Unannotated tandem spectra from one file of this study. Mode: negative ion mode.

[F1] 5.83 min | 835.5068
m/z|intensité
835.5068|1.00

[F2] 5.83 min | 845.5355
m/z|intensité
845.5355|1.00

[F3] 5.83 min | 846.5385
m/z|intensité
726.4963|1.00
713.5010|0.55
270.2187|0.33
683.4908|0.33
756.5067|0.28
202.0788|0.24
235.1815|0.23
384.2614|0.21
252.2081|0.21
271.2217|0.18
385.2644|0.17
130.0623|0.16
725.4952|0.13
253.2130|0.12
709.4734|0.12
366.2512|0.12
113.0359|0.12
309.2294|0.12

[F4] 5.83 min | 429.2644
m/z|intensité
429.2650|1.00
202.0788|0.06

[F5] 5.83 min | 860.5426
m/z|intensité
860.5427|1.00

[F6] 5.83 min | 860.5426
m/z|intensité
265.1481|1.00
860.5427|0.21
96.9602|0.07
266.1510|0.03

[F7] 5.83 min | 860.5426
m/z|intensité
265.1478|1.00
860.5425|0.19
96.9602|0.07
266.1507|0.03

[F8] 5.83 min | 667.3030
m/z|intensité
667.3029|1.00

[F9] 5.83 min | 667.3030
m/z|intensité
175.0281|1.00
176.0358|0.71
529.1632|0.69
352.1198|0.65
598.2340|0.43
353.1268|0.16
667.3040|0.09
148.0409|0.08
283.0495|0.08
422.1985|0.08
147.0331|0.07
309.1128|0.07
175.0766|0.06
334.1094|0.06
202.0788|0.05
308.1313|0.03

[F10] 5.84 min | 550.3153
m/z|intensité
550.3153|1.00

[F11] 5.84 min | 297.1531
m/z|intensité
297.1530|1.00

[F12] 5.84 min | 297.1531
m/z|intensité
297.1531|1.00
202.0788|0.05

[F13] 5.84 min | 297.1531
m/z|intensité
297.1529|1.00
183.0117|0.04
202.0788|0.02

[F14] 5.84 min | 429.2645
m/z|intensité
429.2645|1.00

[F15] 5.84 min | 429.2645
m/z|intensité
429.2651|1.00
202.0788|0.03

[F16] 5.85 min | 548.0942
m/z|intensité
548.0942|1.00

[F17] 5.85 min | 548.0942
m/z|intensité
126.9054|1.00
479.0245|0.41
548.0953|0.35
175.0279|0.26
352.1194|0.13
351.1116|0.07
176.0355|0.05
202.0788|0.02

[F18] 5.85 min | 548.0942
m/z|intensité
126.9051|1.00
479.0236|0.38
548.0955|0.31
175.0275|0.26

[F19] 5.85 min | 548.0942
m/z|intensité
126.9053|1.00
479.0240|0.42
548.0950|0.31
175.0277|0.24
352.1191|0.13
351.1115|0.07
202.0788|0.05
176.0353|0.05

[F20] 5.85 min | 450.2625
m/z|intensité
450.2625|1.00

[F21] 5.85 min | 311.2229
m/z|intensité
311.2230|1.00
157.0870|0.15

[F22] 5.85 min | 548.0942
m/z|intensité
126.9051|1.00
479.0234|0.41
548.0944|0.30
175.0274|0.25
352.1187|0.12
202.0788|0.08
351.1111|0.07
176.0352|0.05

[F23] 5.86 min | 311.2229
m/z|intensité
311.2234|1.00
157.0871|0.15

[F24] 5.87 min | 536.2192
m/z|intensité
536.2192|1.00

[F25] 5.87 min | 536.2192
m/z|intensité
536.2189|1.00
504.1929|0.66
392.1019|0.07
461.1747|0.06
202.0788|0.06
408.1717|0.06
460.1640|0.05
435.1201|0.05
447.1581|0.04
184.1132|0.04

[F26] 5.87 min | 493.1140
m/z|intensité
493.1141|1.00

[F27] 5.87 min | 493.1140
m/z|intensité
493.1140|1.00
138.0322|0.32
137.0243|0.23

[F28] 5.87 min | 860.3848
m/z|intensité
859.3815|1.00
860.3850|0.58

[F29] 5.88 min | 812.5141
m/z|intensité
812.5140|1.00

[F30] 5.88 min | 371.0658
m/z|intensité
371.0658|1.00

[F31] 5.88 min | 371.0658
m/z|intensité
223.0284|1.00
371.0656|0.85
149.0096|0.43
89.0428|0.28

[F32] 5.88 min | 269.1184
m/z|intensité
269.1183|1.00

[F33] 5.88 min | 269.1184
m/z|intensité
269.1188|1.00
175.0401|0.08

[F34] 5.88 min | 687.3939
m/z|intensité
687.3938|1.00

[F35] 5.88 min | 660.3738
m/z|intensité
660.3735|1.00

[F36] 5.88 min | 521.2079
m/z|intensité
521.2081|1.00

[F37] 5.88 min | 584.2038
m/z|intensité
584.2037|1.00

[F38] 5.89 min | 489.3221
m/z|intensité
331.2279|1.00

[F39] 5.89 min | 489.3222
m/z|intensité
331.2283|1.00
202.0788|0.88

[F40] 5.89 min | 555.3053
m/z|intensité
555.3055|1.00

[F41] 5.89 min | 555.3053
m/z|intensité
61.9884|1.00
555.3049|0.41
202.0788|0.05
478.2936|0.04

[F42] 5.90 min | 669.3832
m/z|intensité
669.3825|1.00
606.3877|0.15
202.0788|0.09

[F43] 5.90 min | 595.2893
m/z|intensité
595.2892|1.00

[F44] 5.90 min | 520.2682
m/z|intensité
520.2682|1.00

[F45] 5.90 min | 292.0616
m/z|intensité
292.0616|1.00

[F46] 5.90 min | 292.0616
m/z|intensité
292.0620|1.00
202.0788|0.03

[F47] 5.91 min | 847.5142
m/z|intensité
847.5165|1.00
710.4828|0.80
784.5196|0.39
412.2562|0.28
740.4938|0.18
711.4845|0.09
327.2405|0.07
158.0571|0.06
754.5091|0.05
785.5220|0.04
202.0788|0.04
384.2619|0.04
297.2185|0.03
722.4833|0.03
270.2187|0.03
296.1981|0.03

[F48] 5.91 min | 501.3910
m/z|intensité
501.3911|1.00

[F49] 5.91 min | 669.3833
m/z|intensité
669.3832|1.00

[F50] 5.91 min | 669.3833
m/z|intensité
606.3886|1.00
202.0788|0.67

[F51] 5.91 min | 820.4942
m/z|intensité
820.4949|1.00

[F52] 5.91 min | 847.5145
m/z|intensité
847.5148|1.00
491.2664|0.56
492.2694|0.18

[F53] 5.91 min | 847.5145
m/z|intensité
710.4823|1.00
740.4934|0.15
309.2295|0.13
270.2187|0.12
327.2402|0.10
711.4844|0.09
412.2561|0.08
784.5186|0.08
235.1815|0.07
140.0465|0.06
252.2083|0.06
158.0571|0.05
157.1346|0.05
202.0788|0.05
101.0357|0.04
754.5081|0.04
722.4806|0.03
130.0623|0.03

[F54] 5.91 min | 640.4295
m/z|intensité
640.4297|1.00

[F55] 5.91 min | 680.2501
m/z|intensité
680.2504|1.00

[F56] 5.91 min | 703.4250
m/z|intensité
703.4250|1.00

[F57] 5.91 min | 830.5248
m/z|intensité
710.4820|1.00
309.2296|0.18
202.0788|0.17
270.2186|0.17
740.4939|0.14
327.2402|0.13
235.1816|0.12
711.4838|0.09
412.2558|0.09
158.0569|0.08
140.0466|0.08
252.2084|0.08

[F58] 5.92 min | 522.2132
m/z|intensité
522.2133|1.00

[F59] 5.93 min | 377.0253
m/z|intensité
377.0254|1.00
126.9051|0.86
333.0358|0.37
202.0788|0.06

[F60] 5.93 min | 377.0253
m/z|intensité
377.0257|1.00
126.9052|0.76
333.0360|0.32

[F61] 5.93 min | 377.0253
m/z|intensité
377.0254|1.00

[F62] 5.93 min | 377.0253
m/z|intensité
377.0258|1.00
126.9052|0.68
333.0361|0.32
202.0788|0.04

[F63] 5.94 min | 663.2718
m/z|intensité
663.2717|1.00

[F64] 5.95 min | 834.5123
m/z|intensité
834.5120|1.00

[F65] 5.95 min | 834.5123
m/z|intensité
834.5132|1.00
724.4977|0.69
426.2716|0.33
798.5338|0.21
754.5081|0.20
327.2401|0.09
725.5013|0.08
172.0726|0.07
235.1813|0.05
202.0788|0.04
297.2183|0.03
384.2616|0.03
270.2184|0.03
115.0512|0.03
768.5236|0.03

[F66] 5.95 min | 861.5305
m/z|intensité
861.5311|1.00
724.4983|0.82
798.5347|0.31
426.2720|0.30
754.5087|0.25
725.5007|0.10
327.2402|0.08
172.0727|0.07
235.1816|0.04
768.5242|0.04
202.0788|0.04
799.5367|0.04

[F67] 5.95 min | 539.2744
m/z|intensité
476.2783|1.00
269.0457|0.87
279.2331|0.80
202.0788|0.34
453.0982|0.28
521.0875|0.27
493.0932|0.21

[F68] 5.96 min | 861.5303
m/z|intensité
861.5319|1.00
724.4987|0.65
798.5352|0.28
426.2722|0.24
754.5089|0.19
725.5010|0.07
327.2404|0.06
172.0728|0.05
235.1816|0.03
799.5359|0.03

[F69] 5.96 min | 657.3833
m/z|intensité
657.3834|1.00
640.3936|0.33
641.3968|0.13
642.4004|0.02

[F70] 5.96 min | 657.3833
m/z|intensité
202.0788|1.00
594.3855|0.53
203.0825|0.18

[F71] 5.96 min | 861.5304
m/z|intensité
861.5322|1.00
724.4990|0.67
798.5356|0.29
426.2723|0.24
754.5093|0.20
725.5016|0.09
327.2406|0.06
172.0729|0.06
202.0788|0.05
799.5367|0.04
235.1819|0.03
768.5248|0.03
297.2190|0.03
270.2187|0.03
755.5114|0.03
115.0515|0.03
384.2625|0.03

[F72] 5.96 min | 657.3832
m/z|intensité
657.3823|1.00
594.3875|0.14

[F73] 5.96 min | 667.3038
m/z|intensité
667.3029|1.00
666.2958|0.12

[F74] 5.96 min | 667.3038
m/z|intensité
352.1194|1.00
529.1625|0.79
176.0355|0.54
175.0278|0.49
598.2332|0.38
353.1264|0.17
667.3029|0.17
283.0490|0.16
202.0788|0.15
422.1978|0.14
